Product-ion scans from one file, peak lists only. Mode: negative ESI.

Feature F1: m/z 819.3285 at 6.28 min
62.0756	21
216.1928	100
356.9152	20
531.9024	18

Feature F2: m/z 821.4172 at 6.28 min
106.9836	16
216.2002	100
243.0733	18
759.1679	23

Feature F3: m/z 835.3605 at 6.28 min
107.9778	14
215.9772	100
303.8297	16
575.3179	17

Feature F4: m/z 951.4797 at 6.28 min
196.2477	19
216.2113	100
234.1389	23
476.3853	20

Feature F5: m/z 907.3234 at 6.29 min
77.1078	84
172.5666	100
221.2980	95
239.2781	79
243.5394	83
586.5959	92

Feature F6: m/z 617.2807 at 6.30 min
135.0309	18
151.0833	15
216.1289	100
418.1620	18
522.9236	18

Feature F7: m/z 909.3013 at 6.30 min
197.8421	80
235.8292	100
450.9657	80
658.7026	83
714.9808	84

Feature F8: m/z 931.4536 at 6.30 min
144.9947	99
189.1485	82
340.2063	100
358.8550	84

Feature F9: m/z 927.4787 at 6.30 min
183.0088	27
216.0959	60
216.1214	100
533.7207	27

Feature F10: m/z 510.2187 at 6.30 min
59.0138	4
61.9883	100
114.0555	4
115.9204	2
241.0492	3
323.0896	2
325.1075	11
351.0871	16
422.1606	4
466.1486	14

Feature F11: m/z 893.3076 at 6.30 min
80.4323	19
163.3616	21
216.4920	100
252.7221	29
283.9424	24

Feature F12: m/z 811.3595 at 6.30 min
67.0448	17
82.0362	18
215.8770	100
230.9143	16
317.6927	22
437.0683	20
